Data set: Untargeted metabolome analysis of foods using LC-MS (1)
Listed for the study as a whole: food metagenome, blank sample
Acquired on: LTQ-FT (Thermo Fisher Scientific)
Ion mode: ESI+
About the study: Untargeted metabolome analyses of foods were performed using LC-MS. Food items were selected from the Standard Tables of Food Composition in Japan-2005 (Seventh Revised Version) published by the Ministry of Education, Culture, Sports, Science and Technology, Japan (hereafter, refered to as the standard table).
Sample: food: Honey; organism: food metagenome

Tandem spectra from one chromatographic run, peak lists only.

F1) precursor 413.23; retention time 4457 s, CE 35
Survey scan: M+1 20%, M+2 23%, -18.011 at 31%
VERY STRONG (above 70% of base peak) | 395.4236
STRONG (30-70%) | 307.1852, 309.1091
MEDIUM (10-30%) | 183.9545, 214.1870, 226.2597, 237.0071, 241.2709, 242.8964, 255.1565, 265.0773, 269.0963, 281.9969, 291.2563, 296.0741, 297.2243, 301.1688, 353.3637, 365.4146, 377.1031, 385.2328
WEAK (below 10%) | 225.1014

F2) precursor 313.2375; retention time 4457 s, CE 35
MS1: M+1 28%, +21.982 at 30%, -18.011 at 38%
VERY STRONG (above 70% of base peak) | 277.2287, 295.3690
MEDIUM (10-30%) | 120.9638, 181.0296, 196.9709, 209.0919, 215.1008, 227.0615, 294.7372
WEAK (below 10%) | 105.0596, 115.0367, 124.9555, 151.0212, 171.0541, 173.1438, 183.1418, 185.1031, 199.0081, 219.0525, 237.9818, 249.1633, 253.0915

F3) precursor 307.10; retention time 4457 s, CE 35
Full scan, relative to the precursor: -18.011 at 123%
VERY STRONG (above 70% of base peak) | 289.0830
STRONG (30-70%) | 144.9528
MEDIUM (10-30%) | 222.8652, 260.2061, 263.2803
WEAK (below 10%) | 96.9812, 169.1064, 193.8064, 211.1662, 224.9712, 229.2697, 240.9303, 247.0206, 257.0643, 260.9027, 265.2360, 278.7752, 289.7864

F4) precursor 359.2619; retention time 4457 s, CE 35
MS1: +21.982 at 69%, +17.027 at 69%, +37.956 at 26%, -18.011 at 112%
VERY STRONG (above 70% of base peak) | 341.2823
STRONG (30-70%) | 247.1711
MEDIUM (10-30%) | 269.8657, 283.1454
WEAK (below 10%) | 186.9782, 300.9595

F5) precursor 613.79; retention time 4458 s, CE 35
VERY STRONG (above 70% of base peak) | 398.2833, 583.7801, 595.3801
STRONG (30-70%) | 515.9897
MEDIUM (10-30%) | 415.0101, 465.4763, 596.3206

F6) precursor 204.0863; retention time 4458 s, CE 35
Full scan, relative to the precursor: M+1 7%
VERY STRONG (above 70% of base peak) | 113.9050, 167.9966
STRONG (30-70%) | 137.9380, 186.0579
MEDIUM (10-30%) | 95.9725, 125.9532, 144.0482, 156.0387
WEAK (below 10%) | 96.9246, 122.0280, 126.9338, 140.0042, 144.9387, 149.9908, 161.9590

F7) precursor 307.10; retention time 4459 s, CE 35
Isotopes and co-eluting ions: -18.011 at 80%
VERY STRONG (above 70% of base peak) | 289.0671
STRONG (30-70%) | 271.1308
MEDIUM (10-30%) | 144.9825, 201.0736, 245.1525, 261.1984
WEAK (below 10%) | 151.0887, 161.1437, 180.9867, 183.0694, 191.2308, 196.9987, 210.8263, 222.9957, 241.2044, 247.2039, 252.8909, 263.2975, 265.1307, 271.9550, 279.1371, 298.2937

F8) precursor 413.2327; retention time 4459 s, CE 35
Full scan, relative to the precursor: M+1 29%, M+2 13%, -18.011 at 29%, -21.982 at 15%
VERY STRONG (above 70% of base peak) | 395.4001
STRONG (30-70%) | 377.2570
MEDIUM (10-30%) | 256.8642, 262.1405, 265.3217, 283.0681, 285.0967, 291.2016, 303.3315, 311.2110, 323.0995
WEAK (below 10%) | 156.9617, 195.0462, 197.8132, 225.8388, 267.0948, 295.1915, 299.2007, 310.0547, 318.7860, 367.4089, 396.2389

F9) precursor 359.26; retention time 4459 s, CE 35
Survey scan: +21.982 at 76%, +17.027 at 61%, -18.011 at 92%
VERY STRONG (above 70% of base peak) | 341.1684
MEDIUM (10-30%) | 265.2385
WEAK (below 10%) | 139.0766, 162.9777, 171.0486, 187.1865, 198.0337, 233.1189, 236.9759, 245.0629, 247.2238, 252.2974, 273.0887, 296.3400, 298.1278, 299.0972, 309.2439, 313.3657, 323.2316, 327.6512, 342.2114

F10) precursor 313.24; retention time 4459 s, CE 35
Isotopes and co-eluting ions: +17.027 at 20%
VERY STRONG (above 70% of base peak) | 295.1743
MEDIUM (10-30%) | 277.1608
WEAK (below 10%) | 129.0365, 171.1352, 185.1664, 195.2065, 208.9388, 211.0857, 223.2430, 226.9612, 239.2714, 241.0060, 251.1937, 253.2512, 254.0273, 259.1643, 267.1395, 272.9474, 278.0851, 285.2753, 296.0051, 304.3526

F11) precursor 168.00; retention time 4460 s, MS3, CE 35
VERY STRONG (above 70% of base peak) | 109.8647, 125.9809, 149.9325
STRONG (30-70%) | 127.0561
WEAK (below 10%) | 122.0106, 123.7562, 137.9265

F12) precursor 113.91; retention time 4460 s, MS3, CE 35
VERY STRONG (above 70% of base peak) | 95.9217

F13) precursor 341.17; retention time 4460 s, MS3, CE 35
VERY STRONG (above 70% of base peak) | 323.4117
MEDIUM (10-30%) | 84.5559, 133.1113, 158.9828, 201.2904, 233.0593, 247.3108, 251.4969, 290.6607, 313.9926

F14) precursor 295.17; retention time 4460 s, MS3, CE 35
VERY STRONG (above 70% of base peak) | 277.2004
MEDIUM (10-30%) | 258.8963
WEAK (below 10%) | 108.9098, 148.9185, 195.1829, 209.4645, 239.0124, 252.9442

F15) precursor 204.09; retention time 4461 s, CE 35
VERY STRONG (above 70% of base peak) | 167.9684
STRONG (30-70%) | 113.9527
MEDIUM (10-30%) | 95.9803, 126.0007, 137.8784, 144.0470, 150.0827, 155.9339, 186.0897
WEAK (below 10%) | 83.9687, 96.8957, 110.0607, 121.8822, 126.9538, 162.0607, 162.8765, 174.0437

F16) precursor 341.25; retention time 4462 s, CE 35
VERY STRONG (above 70% of base peak) | 323.2997
WEAK (below 10%) | 123.1162, 157.0345, 160.9398, 192.8029, 197.0573, 210.9840, 231.2245, 235.2688, 247.1372, 260.1788, 305.2029, 310.2458, 324.2242

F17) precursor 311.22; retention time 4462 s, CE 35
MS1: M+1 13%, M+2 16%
VERY STRONG (above 70% of base peak) | 293.1420
MEDIUM (10-30%) | 253.1957, 275.2615
WEAK (below 10%) | 138.8969, 143.0998, 161.0496, 185.1000, 194.9573, 197.1022, 198.8316, 200.0788, 221.0310, 225.1649, 255.1615, 265.1624, 266.9452

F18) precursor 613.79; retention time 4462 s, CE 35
VERY STRONG (above 70% of base peak) | 596.6429
STRONG (30-70%) | 326.9592, 381.0666, 451.2817, 549.1694
MEDIUM (10-30%) | 595.3874

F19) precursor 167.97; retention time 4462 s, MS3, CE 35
VERY STRONG (above 70% of base peak) | 110.0245
STRONG (30-70%) | 125.9510, 138.0827, 150.0570
WEAK (below 10%) | 84.0030, 97.1755, 98.1517, 122.0587, 124.0454, 126.8495, 140.0066

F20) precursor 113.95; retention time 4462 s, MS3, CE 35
VERY STRONG (above 70% of base peak) | 95.9248

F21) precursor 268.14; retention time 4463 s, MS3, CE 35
VERY STRONG (above 70% of base peak) | 212.0840
WEAK (below 10%) | 184.0497, 224.3484, 252.1127

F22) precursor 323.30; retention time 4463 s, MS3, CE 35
VERY STRONG (above 70% of base peak) | 305.3132
MEDIUM (10-30%) | 121.1466, 168.8596, 179.3193, 183.2194, 199.2917, 219.1419, 245.4216
WEAK (below 10%) | 112.9068, 143.0803, 166.8623, 181.0693, 209.1805, 211.3283, 222.9811, 285.5454

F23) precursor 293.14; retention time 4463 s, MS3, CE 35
VERY STRONG (above 70% of base peak) | 237.2413, 275.1911
STRONG (30-70%) | 150.0053, 247.1875
MEDIUM (10-30%) | 209.1412
WEAK (below 10%) | 106.8612

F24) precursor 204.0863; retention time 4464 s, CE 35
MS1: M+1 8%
VERY STRONG (above 70% of base peak) | 113.8916, 167.8980
STRONG (30-70%) | 186.0740
MEDIUM (10-30%) | 95.9103, 126.0515, 138.0054, 144.0109, 150.0043, 156.0442
WEAK (below 10%) | 84.0813, 121.8334, 127.0412, 128.0444, 144.8631

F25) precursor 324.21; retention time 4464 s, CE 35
VERY STRONG (above 70% of base peak) | 268.1124
WEAK (below 10%) | 183.8268, 194.2245, 212.0895, 222.1439, 306.2960

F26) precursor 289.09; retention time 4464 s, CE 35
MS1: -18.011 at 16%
VERY STRONG (above 70% of base peak) | 127.0263, 270.9829
STRONG (30-70%) | 211.0416, 252.9574
MEDIUM (10-30%) | 155.0356, 181.0401, 193.0610, 199.2563, 225.0762, 235.0834, 280.1115
WEAK (below 10%) | 108.9984, 132.9055, 144.8874, 149.1719, 150.9038, 163.0102, 171.0359, 187.0154, 205.1182, 215.0766, 260.7273

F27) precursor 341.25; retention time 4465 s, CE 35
VERY STRONG (above 70% of base peak) | 323.3932
WEAK (below 10%) | 132.9196, 134.9294, 137.0786, 146.9073, 156.9773, 197.2363, 203.0953, 223.1627, 225.2504, 247.2447, 260.1461, 279.1049, 293.9854, 312.9413, 324.3354

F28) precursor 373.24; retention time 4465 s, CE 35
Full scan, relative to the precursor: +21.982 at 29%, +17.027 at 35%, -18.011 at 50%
VERY STRONG (above 70% of base peak) | 355.1988
MEDIUM (10-30%) | 186.9309, 216.7822, 243.2933, 282.9199, 283.7305, 323.2087, 326.9306
WEAK (below 10%) | 117.0670, 145.1886, 207.0972, 267.0718, 281.2192, 308.9713, 311.2066, 330.9902, 343.2924

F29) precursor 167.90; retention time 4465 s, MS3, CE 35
VERY STRONG (above 70% of base peak) | 125.8929, 150.0872
STRONG (30-70%) | 109.9717, 137.8584
MEDIUM (10-30%) | 97.9252, 123.9210, 126.9979

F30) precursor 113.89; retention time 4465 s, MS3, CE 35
VERY STRONG (above 70% of base peak) | 95.9625
